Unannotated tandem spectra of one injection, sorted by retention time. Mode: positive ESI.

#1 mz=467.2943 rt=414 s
119.0950/58
145.1073/47
149.1004/147
189.1293/93
292.3052/232
293.3064/85
310.3132/60
311.3157/59
315.2299/45
320.2052/45
411.3607/44
465.2579/63
465.3010/339
467.2936/999

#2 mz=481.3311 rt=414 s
86.1011/45
104.1108/167
124.0798/47
125.0039/82
165.0951/33
181.0297/75
184.0773/212
187.0419/34
224.0917/47
240.1055/62
293.2753/57
317.2484/167
318.2499/38
481.3311/999

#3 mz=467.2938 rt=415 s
81.0745/64
109.1065/62
123.0485/70
149.1007/135
155.0137/136
189.1334/77
205.1213/53
292.3039/296
293.3099/127
310.3132/81
427.2827/62
465.2985/283
467.2983/999

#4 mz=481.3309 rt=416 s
86.1034/51
104.1116/159
125.0044/186
165.0954/53
181.0303/41
184.0766/206
187.0415/83
224.0945/69
240.1042/51
293.2755/66
317.2478/168
479.2854/76
479.3094/76
481.3315/999

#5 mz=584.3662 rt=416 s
103.0816/24
131.0743/103
132.0772/20
201.0989/20
214.0514/21
230.1212/17
242.2885/15
259.1424/23
519.3365/18
548.3571/310
548.8566/170
549.3632/66
549.8619/17
584.3671/999

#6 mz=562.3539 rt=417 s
89.0658/18
131.0752/151
146.0652/21
192.0719/22
201.0995/22
230.1192/18
259.1445/29
491.3047/23
526.3450/310
526.8445/158
527.3457/73
527.8450/20
559.3279/21
562.3539/999

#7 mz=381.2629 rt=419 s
113.0043/77
133.1043/46
149.1376/62
157.1069/46
169.0274/81
213.1710/43
254.2116/45
255.2144/61
261.1036/50
337.2099/225
338.2108/78
353.2019/102
355.2165/146
381.2641/999

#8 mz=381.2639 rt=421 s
109.1077/81
113.0051/128
119.0899/73
121.1077/62
131.0886/72
147.1225/63
169.0328/121
337.2089/190
338.2160/67
353.2032/76
355.2162/88
356.2157/70
365.3260/96
381.2629/999

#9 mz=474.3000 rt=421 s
95.0898/31
133.1087/24
135.1220/26
165.0965/42
194.1125/47
201.0998/51
230.1201/38
246.0358/24
389.2569/33
409.2701/33
438.2906/339
438.7926/211
439.2708/33
474.3011/999

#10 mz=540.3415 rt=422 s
117.0944/23
131.0739/18
135.1206/11
175.1384/18
230.1191/11
242.2867/11
303.1422/10
419.2271/9
504.3293/53
504.8302/49
505.3390/15
511.3379/33
511.8389/16
540.3405/999

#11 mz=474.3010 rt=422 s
149.1003/24
149.1377/26
151.0785/28
165.0942/82
181.0835/34
201.1031/33
203.1149/24
223.1287/25
259.1411/43
438.2907/314
438.7931/168
439.2926/63
471.2720/34
474.3015/999

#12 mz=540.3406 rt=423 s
103.0446/10
117.0967/24
131.0726/17
242.2872/19
361.1877/17
451.4891/11
497.3524/11
504.3286/56
504.8304/38
511.3352/18
511.8406/18
535.3071/10
537.3428/10
540.3395/999

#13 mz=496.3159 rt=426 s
117.0942/29
131.0760/30
155.0153/64
184.0782/32
215.1875/19
223.1307/19
307.1587/19
331.1832/27
389.2225/21
447.2490/20
460.3109/39
467.3094/32
494.3130/25
496.3143/999

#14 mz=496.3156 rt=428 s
98.9882/49
123.0512/19
155.0143/75
175.1522/17
389.2200/29
435.2523/17
447.2707/18
451.2796/21
467.3135/62
467.8128/39
493.3178/20
494.3220/17
494.3510/20
496.3142/999

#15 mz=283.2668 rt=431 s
69.0746/378
81.0748/594
83.0906/711
93.0744/559
95.0902/787
97.0690/540
97.1060/659
107.0903/999
109.1060/497
111.0847/328
121.1061/939
135.1213/898
149.1373/674
163.1521/490

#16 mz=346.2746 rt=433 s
179.1457/48
346.2762/999

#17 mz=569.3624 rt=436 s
103.0435/9
117.0954/22
133.0876/8
142.9428/10
165.0965/12
175.1374/18
313.2013/8
419.2263/11
477.2657/11
533.3500/42
533.8534/21
540.3597/27
540.8552/12
569.3616/999

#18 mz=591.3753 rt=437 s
103.0451/13
117.0954/42
131.0744/43
175.1396/25
347.1715/15
405.2079/19
555.3672/31
555.8668/37
562.3759/19
562.8769/17
563.3707/14
579.3304/12
589.3842/11
591.3754/999

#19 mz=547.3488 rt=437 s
117.0952/23
131.0743/14
175.1327/14
233.1809/14
433.2418/25
487.2808/33
491.2828/19
511.3403/37
511.8348/27
512.3386/13
518.3451/28
518.8487/15
545.3600/18
547.3480/999

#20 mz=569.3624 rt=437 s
115.0800/10
117.0951/25
142.9425/10
165.0972/18
175.1351/15
361.1873/20
419.2232/18
477.2699/14
533.3491/23
533.8553/25
535.3121/19
540.3533/20
540.8617/14
569.3612/999

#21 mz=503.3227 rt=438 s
117.0964/23
131.0750/70
230.1179/24
433.2649/25
451.2808/24
461.2775/27
467.3125/485
467.8164/242
468.3165/106
500.3787/93
501.2913/23
501.3313/54
501.3579/70
503.3231/999

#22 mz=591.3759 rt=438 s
103.0433/21
117.0954/28
131.0760/27
148.0088/12
151.0773/12
175.1390/23
347.1718/12
555.3589/34
555.8594/46
562.3695/39
562.8784/24
589.3084/17
589.3625/18
591.3738/999

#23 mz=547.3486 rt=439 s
103.0432/14
117.0962/17
175.1354/14
184.0775/18
375.2027/24
433.2411/22
487.2794/23
505.3307/17
511.3430/19
511.8369/16
518.3439/26
518.8506/18
523.3286/15
547.3486/999

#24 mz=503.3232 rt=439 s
103.0805/20
131.0753/52
194.1088/41
201.1031/20
230.1203/38
451.2733/32
467.3126/446
467.8124/185
468.3140/84
468.8242/20
500.3803/113
501.3547/199
503.3226/999

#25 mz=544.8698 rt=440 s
104.1119/384
117.0961/695
175.1410/653
317.1600/387
375.2007/646
395.4839/384
433.2435/453
451.4929/422
487.2827/999
488.2860/512
505.3199/425
511.3344/612
518.3550/449
543.3292/491

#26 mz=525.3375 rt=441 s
104.1113/143
125.0040/42
184.0772/705
185.0781/34
341.3110/90
489.3206/35
496.3299/36
506.3582/34
525.3350/999

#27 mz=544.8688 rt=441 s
99.0868/300
117.0955/504
233.1786/336
317.1643/412
375.2014/513
487.2786/999
491.2776/464
498.4908/333
505.3181/446
511.3369/978
511.8297/345
541.3553/333
542.2969/367
543.3190/571

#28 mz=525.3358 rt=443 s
104.1126/118
117.0972/17
125.0045/24
184.0778/411
185.0820/30
341.3068/47
389.2161/21
496.3308/50
496.8362/32
506.3683/23
525.3349/999

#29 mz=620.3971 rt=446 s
103.0807/25
117.0943/41
131.0747/89
321.2425/56
323.2567/18
357.2487/14
540.0038/17
584.3834/143
584.8825/102
585.3849/44
591.3987/16
617.3701/22
617.4158/19
620.3950/999

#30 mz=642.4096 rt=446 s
117.0959/34
131.0752/74
165.0947/74
175.1363/26
339.2219/36
346.2764/31
357.2365/47
469.3660/85
470.3715/27
606.3958/89
606.9011/58
607.3945/34
613.4039/30
642.4083/999

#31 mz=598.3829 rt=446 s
103.0838/18
117.0952/17
131.0756/76
132.0790/16
175.1356/18
233.1804/22
265.2551/14
299.2608/32
562.3758/179
562.8735/122
563.3795/38
563.8834/22
595.3576/21
598.3839/999

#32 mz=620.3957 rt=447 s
117.0956/44
131.0743/41
175.1378/13
233.1812/17
321.2420/24
333.2436/14
347.1661/14
353.2086/16
584.3851/82
584.8909/71
585.3807/26
591.3922/26
617.4212/17
620.3944/999

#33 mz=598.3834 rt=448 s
115.0795/12
117.0959/39
131.0746/31
157.1285/9
175.1378/27
233.1787/14
361.1906/9
389.2487/10
477.2729/9
562.3723/67
562.8690/52
563.3824/18
569.3948/13
598.3831/999

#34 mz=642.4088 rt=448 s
117.0959/34
131.0744/26
165.0978/35
175.1356/28
233.1772/17
313.2043/20
391.1968/17
449.2360/16
469.3642/38
606.4034/45
606.9054/20
613.4050/21
613.9169/17
642.4095/999

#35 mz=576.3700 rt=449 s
108.0912/13
117.0964/25
131.0746/34
175.1386/14
233.1801/17
375.2057/19
540.3578/55
540.8579/51
541.3607/20
547.3765/17
547.8726/16
573.3481/12
574.3672/11
576.3696/999

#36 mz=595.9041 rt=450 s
103.0435/408
117.0954/999
175.1364/970
233.1763/453
389.2568/375
419.2283/388
477.2731/527
535.3174/437
562.3739/607
562.8719/968
569.3793/533
569.8824/386
592.3995/564
592.8965/570

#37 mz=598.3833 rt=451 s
103.0434/12
117.0955/19
131.0732/12
175.1362/16
303.1478/13
361.1919/14
419.2310/10
477.2730/13
562.3687/13
563.3727/12
569.3816/18
569.8785/15
593.3514/11
598.3832/999

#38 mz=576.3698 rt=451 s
103.0432/17
117.0938/24
131.0734/14
175.1381/18
276.0674/10
313.2034/12
317.1572/11
375.2039/17
433.2450/13
540.3598/13
547.3691/14
548.3766/10
549.3304/11
576.3692/999

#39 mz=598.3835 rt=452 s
103.0438/16
117.0956/24
361.1846/18
419.2282/24
477.2695/18
562.3685/17
562.8699/17
569.3861/22
569.8876/18
593.3539/18
595.4614/27
596.3425/13
596.4571/13
598.3821/999

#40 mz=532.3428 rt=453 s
117.0963/27
131.0755/79
331.2094/16
496.3344/387
496.8323/285
497.3355/97
529.3557/18
532.3428/999

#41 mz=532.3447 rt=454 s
131.0731/64
496.3328/436
496.8335/243
497.3332/127
529.3387/29
532.3436/999

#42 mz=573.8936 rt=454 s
103.0451/999
117.0938/687
133.0903/949
157.1278/683
161.0877/687
175.1368/605
317.1589/839
433.2366/600
491.2876/806
540.3477/596
547.3596/555
547.8627/884
570.8872/747
572.3391/848

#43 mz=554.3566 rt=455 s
87.0489/15
115.0802/16
117.0959/39
131.0755/20
175.1383/24
255.1591/14
331.1788/15
389.2143/18
389.2603/15
447.2563/16
518.3387/31
525.3559/27
525.8603/29
554.3564/999

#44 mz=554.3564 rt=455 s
87.0493/16
117.0577/14
117.0960/33
131.0736/20
142.9424/10
175.1372/15
389.2128/33
447.2563/16
505.3121/11
518.3481/25
525.3535/52
525.8558/36
526.3555/20
554.3550/999

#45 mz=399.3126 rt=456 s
95.0928/43
105.0734/104
107.0893/50
123.0495/168
123.1231/71
137.0634/44
147.1223/77
149.1343/79
161.1368/46
188.1155/52
203.1806/80
215.1819/44
397.3087/73
399.3112/999

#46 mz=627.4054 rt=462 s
99.0849/13
117.0965/43
157.1093/13
175.1388/30
317.1819/18
335.1908/18
419.2293/12
477.2732/16
591.3953/12
591.8990/15
593.3486/12
598.3965/16
598.8990/12
627.4029/999

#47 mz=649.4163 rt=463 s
103.0436/16
117.0969/37
157.1086/12
175.1382/31
186.1281/12
335.2595/90
347.1738/15
389.2539/16
405.2148/12
463.2581/19
579.3416/18
620.4150/28
637.3873/13
649.4163/999

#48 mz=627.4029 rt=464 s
103.0438/15
117.0961/25
175.1368/17
233.1776/10
255.1586/10
335.1927/12
361.1878/16
477.2706/14
535.3140/13
591.3970/11
593.3564/13
598.4036/14
598.8986/17
627.4032/999

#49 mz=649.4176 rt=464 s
117.0949/45
131.0766/15
157.1279/15
175.1382/32
335.2593/58
347.1697/21
471.3851/45
472.3859/16
613.4027/15
620.4150/34
620.9086/16
637.3743/16
647.4310/20
649.4159/999

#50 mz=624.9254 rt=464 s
117.0954/835
175.1365/748
233.1790/775
335.1942/524
361.1863/653
419.2275/553
477.2713/562
535.3125/568
591.3900/444
593.3485/706
598.4019/917
598.8989/480
621.4131/943
622.0298/999

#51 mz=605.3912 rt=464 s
103.0430/17
117.0961/37
131.0741/10
165.0949/75
175.1369/27
331.2144/14
375.2029/18
433.2428/17
491.2841/15
569.3791/16
576.3892/30
576.8915/20
602.3845/12
605.3902/999

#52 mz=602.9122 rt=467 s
99.0863/638
103.0437/602
117.0946/999
131.0736/465
165.0974/945
175.1377/474
375.2061/477
389.2511/450
433.2441/674
549.3307/617
576.3911/865
576.8892/459
599.4036/829
599.9026/826

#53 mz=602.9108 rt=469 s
103.0434/226
117.0972/503
161.0843/207
165.0961/357
175.1370/328
233.1837/220
389.2579/203
491.2799/210
549.3250/314
576.3940/282
576.8904/316
599.4050/999
599.9030/419
601.3903/258

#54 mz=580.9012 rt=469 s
117.0603/344
117.0969/550
131.0748/305
157.1270/303
175.1364/493
270.3195/349
389.2244/258
547.3707/271
554.3743/999
554.8793/559
563.3371/244
577.3864/285
577.8972/246
578.3874/299

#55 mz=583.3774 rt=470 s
117.0591/13
117.0973/29
175.1357/20
313.1974/13
331.1743/13
389.2148/29
389.2531/23
447.2562/16
505.3026/17
554.3751/37
554.8741/31
555.3793/21
563.3475/14
583.3763/999

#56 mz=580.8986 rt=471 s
117.0957/787
131.0729/335
145.0881/301
157.1258/317
175.1361/650
270.3190/351
331.2110/331
389.2220/373
389.2498/329
447.2581/657
554.3747/999
554.8783/889
563.3352/290
577.3912/450

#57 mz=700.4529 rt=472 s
87.0489/17
99.0846/15
117.0958/66
157.1268/15
175.1396/40
233.1790/30
255.1583/14
313.2072/17
333.1545/21
391.1956/23
449.2405/23
623.3589/15
671.4564/14
700.4492/999

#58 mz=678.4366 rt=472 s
87.0490/19
103.0423/15
117.0944/46
131.0742/28
137.1118/17
157.1278/20
175.1379/32
233.1773/27
389.2499/16
521.2985/15
642.4264/55
642.9247/17
649.4355/16
678.4378/999

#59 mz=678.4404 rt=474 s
103.0441/17
115.0813/14
117.0958/61
131.0737/20
163.0996/13
175.1396/26
233.1766/18
313.2040/15
389.2567/12
405.2134/19
463.2564/13
579.3358/12
649.4418/14
678.4376/999

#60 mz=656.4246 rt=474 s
103.0437/17
117.0941/26
157.1282/16
175.1383/23
233.1792/15
303.1430/13
331.2098/13
389.2530/12
593.3486/14
620.4166/22
620.9024/15
627.9257/15
651.3892/12
656.4255/999

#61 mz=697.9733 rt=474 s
87.0483/154
99.0857/219
117.0955/364
131.0749/187
175.1377/321
233.1765/212
507.2808/205
671.4486/273
671.9555/172
681.4106/247
693.9645/159
694.4619/999
694.9695/510
695.4626/149

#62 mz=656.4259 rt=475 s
103.0437/15
117.0959/37
157.1074/15
175.1381/27
233.1789/15
361.1858/14
389.2503/15
419.2321/14
477.2713/16
535.3164/19
593.3550/14
627.4228/22
651.3934/17
656.4248/999

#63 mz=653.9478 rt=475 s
87.0505/276
99.0843/298
117.0960/999
157.1097/274
175.1389/704
186.1280/274
233.1781/365
361.1902/305
477.2679/331
620.4132/331
627.4256/448
627.9282/297
650.4443/313
651.4003/452

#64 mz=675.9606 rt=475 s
87.0496/330
99.0845/370
108.0909/270
117.0952/686
157.1101/304
175.1385/575
233.1772/349
347.1696/321
521.2938/339
579.3369/273
637.3802/363
649.4375/371
672.4487/999
672.9591/288

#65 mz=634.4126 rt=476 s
103.0440/24
117.0963/30
175.1385/36
233.1777/18
313.1977/16
375.2029/21
433.2391/21
491.2872/17
598.3965/16
598.8984/13
605.9094/14
607.3627/14
631.4022/17
634.4116/999

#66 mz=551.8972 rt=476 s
117.0946/753
157.1090/315
175.1383/585
255.1578/387
313.2018/428
331.2108/428
389.2564/999
429.2863/352
447.2917/397
448.3035/346
461.2569/298
487.2874/301
505.3386/859

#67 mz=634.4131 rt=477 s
103.0457/14
117.0951/38
175.1365/22
233.1777/21
375.2016/20
389.2536/13
447.2947/18
491.2852/18
549.3261/15
605.4081/29
605.9092/16
606.4142/15
607.3684/15
634.4125/999

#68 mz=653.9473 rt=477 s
117.0953/896
157.1074/351
157.1263/334
175.1361/999
361.1861/300
389.2556/301
419.2246/403
477.2724/440
535.3133/405
593.3522/293
627.4169/632
627.9227/453
650.4380/498
651.4001/497

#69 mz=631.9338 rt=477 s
87.0516/225
103.0449/253
115.0803/228
117.0960/999
157.1284/254
175.1369/421
433.2411/300
491.2844/268
549.3279/229
605.4111/482
605.9058/236
607.3687/395
628.4190/262
630.3716/215

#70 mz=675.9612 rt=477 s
103.0405/170
117.0958/344
157.1263/142
175.1385/274
233.1803/198
313.2057/128
347.1698/128
389.2572/168
405.2170/131
637.3826/124
649.9384/176
672.4556/999
672.9504/497
673.4593/182

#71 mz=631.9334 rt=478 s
99.0863/418
117.0955/999
157.1081/286
175.1366/530
233.1791/524
331.2142/282
375.2001/379
433.2448/557
447.2984/282
491.2856/381
549.3284/332
605.4044/531
628.4287/505
628.9292/298

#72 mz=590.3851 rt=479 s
117.0989/42
131.0736/91
175.1379/46
233.1805/31
389.2536/38
461.2680/29
505.3414/28
519.3191/33
554.3775/309
554.8777/338
555.3792/132
555.8762/56
587.3734/27
590.3853/999

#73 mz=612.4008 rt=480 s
117.0588/23
117.0953/41
131.0766/18
175.1378/36
233.1776/24
255.1631/16
331.2208/14
389.2196/21
447.2580/25
505.3060/23
576.3860/15
583.3956/29
583.8959/25
612.3983/999

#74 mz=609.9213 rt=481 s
115.0821/354
117.0954/821
131.0763/354
175.1375/475
233.1810/430
371.2089/391
447.2638/396
505.3252/460
563.3375/460
583.3881/999
583.8958/532
606.4127/496
606.7213/413
607.0566/370

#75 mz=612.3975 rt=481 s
117.0599/18
117.0968/51
175.1369/35
331.1751/11
331.2126/15
389.2192/16
447.2663/22
448.2634/12
505.3286/15
563.3367/17
583.3959/45
583.8997/50
584.4016/12
612.3985/999

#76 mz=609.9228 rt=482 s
117.0952/964
157.1263/408
175.1024/272
175.1360/446
233.1804/317
389.2123/320
389.2522/288
447.2599/366
505.3033/283
563.3500/391
583.3981/999
583.8931/545
606.9193/320
607.4066/280

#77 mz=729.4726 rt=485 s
99.0844/27
117.0950/84
157.1081/24
157.1268/19
175.1379/55
186.1293/19
233.1783/28
331.2112/20
391.1916/19
447.2929/21
449.2412/19
565.3177/29
681.4025/21
729.4719/999

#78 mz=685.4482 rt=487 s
103.0435/20
117.0959/60
157.1090/16
175.1375/32
186.1293/20
361.1855/15
389.2548/15
419.2258/20
447.2959/15
477.2705/23
593.3508/20
651.3943/23
656.4449/17
685.4446/999

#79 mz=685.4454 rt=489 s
103.0431/16
117.0955/65
175.1379/39
233.1802/20
361.1865/19
389.2531/22
419.2249/24
477.2717/20
505.3375/17
535.3094/19
593.3568/22
651.3958/24
656.4398/21
685.4452/999

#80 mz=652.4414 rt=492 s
103.0433/302
117.0946/362
157.1284/230
175.1360/334
337.2747/999
338.2799/229
375.2025/172
433.2426/170
491.2855/135
607.3687/178
648.9179/234
649.4094/324
650.0773/132
650.4016/283

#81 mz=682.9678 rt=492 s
108.0901/121
117.0950/344
157.1281/173
175.1352/198
233.1774/148
389.2533/115
419.2358/119
477.2651/117
535.3012/123
678.9548/124
679.4581/999
679.9552/440
680.4633/176
681.3953/136

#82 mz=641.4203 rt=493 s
117.0957/48
157.1296/27
175.1376/25
389.2227/21
389.2593/21
447.2581/17
447.2966/25
505.3009/18
505.3403/16
612.4090/24
612.9230/25
613.4182/19
621.3854/20
641.4199/999

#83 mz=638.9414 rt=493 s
117.0597/367
117.0958/960
157.1067/356
175.1359/964
233.1797/383
389.2222/350
447.2636/509
505.3072/439
563.3387/542
612.4164/999
612.9215/571
635.4147/531
635.7415/397
636.4066/344

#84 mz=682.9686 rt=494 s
115.0817/132
117.0953/385
131.0769/203
175.1362/181
389.2626/140
477.2681/156
535.3160/174
593.3518/138
651.3947/209
678.9438/119
679.4567/999
679.9609/440
680.4650/170
681.4147/174

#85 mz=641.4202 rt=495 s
117.0594/16
117.0952/44
175.1372/35
233.1775/17
389.2175/22
389.2554/20
447.2602/32
505.3008/20
563.3429/17
612.4175/38
612.9206/32
613.4263/16
621.3871/16
641.4190/999

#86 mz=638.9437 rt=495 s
115.0801/382
117.0955/575
175.1375/467
186.1278/375
389.2180/865
447.2633/430
447.2979/407
505.3017/583
563.3466/484
612.4167/999
612.9212/817
621.3766/433
635.4356/936
635.9274/479

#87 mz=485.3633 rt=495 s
483.3801/194
485.3639/999

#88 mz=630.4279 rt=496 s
99.0850/390
115.0787/368
117.0585/776
117.0952/667
175.1365/999
247.2488/390
297.2838/423
389.2143/484
447.2653/631
505.2997/515
563.3412/843
621.3769/685
626.9009/484
627.4047/466

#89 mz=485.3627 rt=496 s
483.3808/257
485.3630/999

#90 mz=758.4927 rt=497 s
99.0843/22
117.0960/80
157.1087/34
158.0778/23
175.1373/62
186.1292/48
233.1784/37
389.2534/31
391.1977/20
507.2796/20
623.3684/22
681.4127/25
739.4470/28
758.4924/999

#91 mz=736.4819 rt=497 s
117.0957/65
157.1088/22
157.1259/22
175.1375/56
186.1291/26
233.1788/26
389.2538/29
405.2109/20
463.2552/20
521.2927/28
579.3409/21
637.3795/29
695.4163/30
736.4791/999

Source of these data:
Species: Mus musculus
Instrument: impact
Preparation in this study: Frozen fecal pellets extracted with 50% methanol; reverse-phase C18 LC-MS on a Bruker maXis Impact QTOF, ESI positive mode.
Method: LC-MS C18 positive ESI, maXis Impact
Material: feces
Latitude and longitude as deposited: 32.84 N, 117.26 W
Treatment: Trypanosoma cruzi infection (CL+Luc)
Time: day 17 post-infection
Extract: 50% methanol
Infection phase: post
Health: Chagas disease (infected)
Tags: Chagas, fecal, Trypanosoma cruzi
Accession: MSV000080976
